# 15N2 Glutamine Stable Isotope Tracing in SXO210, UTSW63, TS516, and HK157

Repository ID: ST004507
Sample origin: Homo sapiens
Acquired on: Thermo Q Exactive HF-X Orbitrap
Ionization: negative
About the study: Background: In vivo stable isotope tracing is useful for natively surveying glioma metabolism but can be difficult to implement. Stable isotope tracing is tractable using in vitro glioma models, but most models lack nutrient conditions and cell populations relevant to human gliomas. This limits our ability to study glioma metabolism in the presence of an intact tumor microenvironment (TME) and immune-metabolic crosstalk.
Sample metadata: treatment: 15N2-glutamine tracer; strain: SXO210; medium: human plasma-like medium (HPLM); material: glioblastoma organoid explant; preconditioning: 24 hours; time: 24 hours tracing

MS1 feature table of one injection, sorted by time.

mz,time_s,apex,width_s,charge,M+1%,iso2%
597.305,219,1.5e5,14,-,-,-
137.971,219,1.1e5,53,-,-,-
165.023,219,1.1e5,16,-,-,-
119.947,219,1.0e5,10,-,-,-
137.943,219,9.9e4,9,-,-,-
202.108,219,9.7e4,16,-,-,-
170.082,219,9.4e4,17,-,-,-
139.076,219,8.6e4,17,-,-,-
239.112,219,8.2e4,14,-,-,-
121.005,219,7.2e4,18,-,-,-
300.181,220,6.3e5,13,-,-,-
185.082,220,6.2e5,35,-,-,-
247.072,220,4.9e5,17,-,-,-
837.549,220,3.4e5,23,-,-,-
453.232,220,3.4e5,19,-,-,-
391.285,220,3.2e5,22,-,-,-
135.916,220,2.9e5,14,-,-,-
206.047,220,2.4e5,91,-,-,-
422.186,220,2.1e5,24,-,-,-
445.296,220,2.1e5,19,-,-,-
180.046,220,1.7e5,17,-,-,-
227.056,220,1.6e5,23,-,-,-
283.043,220,1.5e5,13,-,-,-
449.249,220,1.5e5,10,-,-,-
568.268,220,1.2e5,11,-,-,-
231.087,220,1.2e5,41,-,-,-
243.087,220,1.2e5,50,-,-,-
121.005,220,9.5e4,37,-,-,-
146.046,220,8.7e4,24,-,-,-
129.019,221,2.1e5,50,-,-,-
473.207,221,2.0e5,19,-,-,-
450.257,221,1.6e5,8,-,-,-
619.289,221,1.5e5,17,-,-,-
375.031,221,1.4e5,25,-,-,-
75.962,221,1.1e5,15,-,-,-
487.202,221,1.0e5,22,-,-,-
151.040,221,9.7e4,13,-,-,-
242.571,221,9.6e4,11,-,-,-
226.108,221,8.7e4,35,-,-,-
380.905,221,8.1e4,17,-,-,-
244.982,221,7.6e4,8,-,-,-
236.105,221,7.5e4,11,-,-,-
134.973,223,5.8e5,91,-,-,-
225.265,223,2.5e5,9,-,-,-
522.283,223,2.2e5,13,-,-,-
463.766,223,1.9e5,10,-,-,-
135.948,223,1.7e5,9,-,-,-
172.998,223,1.3e5,29,-,-,-
159.894,223,1.2e5,26,-,-,-
237.080,223,1.2e5,31,-,-,-
188.939,223,1.1e5,26,-,-,-
571.289,223,1.1e5,10,-,-,-
374.044,223,1.0e5,7,-,-,-
244.155,223,9.3e4,25,-,-,-
257.925,223,9.0e4,75,-,-,-
145.983,223,9.0e4,9,-,-,-
226.181,223,8.5e4,9,-,-,-
286.129,223,8.4e4,19,-,-,-
121.026,223,7.1e4,9,-,-,-
168.050,224,3.7e5,95,-,-,-
138.987,224,3.5e5,91,-,-,-
316.213,224,2.1e5,13,-,-,-
258.035,224,1.7e5,17,-,-,-
194.940,224,1.7e5,10,-,-,-
301.185,224,1.5e5,11,-,-,-
165.024,224,1.5e5,14,-,-,-
126.936,224,1.5e5,9,-,-,-
240.064,224,1.4e5,13,-,-,-
166.040,224,1.3e5,29,-,-,-
160.893,224,1.2e5,32,-,-,-
149.024,224,1.1e5,29,-,-,-
151.903,224,9.8e4,17,-,-,-
99.020,224,9.7e4,21,-,-,-
301.023,224,9.3e4,7,-,-,-
354.994,224,8.2e4,14,-,-,-
215.148,224,6.9e4,7,-,-,-
524.299,225,4.0e5,11,1,30,-
760.514,225,1.6e5,23,-,-,-
161.082,225,1.6e5,22,-,-,-
165.015,225,1.4e5,25,-,-,-
179.002,225,1.3e5,9,-,-,-
437.267,225,1.3e5,11,-,-,-
383.192,225,1.0e5,8,-,-,-
151.007,225,1.0e5,9,-,-,-
271.119,225,8.9e4,9,-,-,-
459.260,225,8.8e4,14,-,-,-
76.958,225,7.9e4,9,-,-,-
790.551,226,2.3e5,25,-,-,-
162.077,226,1.7e5,14,-,-,-
158.912,226,1.1e5,71,-,-,-
119.976,226,8.6e4,10,-,-,-
71.014,226,8.1e4,25,-,-,-
426.286,226,7.8e4,17,-,-,-
816.577,226,6.9e4,10,-,-,-
236.093,226,6.9e4,8,-,-,-
285.207,226,6.6e4,18,-,-,-
167.037,227,1.0e5,6,-,-,-
336.898,227,9.6e4,15,-,-,-
164.984,227,7.5e4,15,-,-,-
140.986,227,7.1e4,7,-,-,-
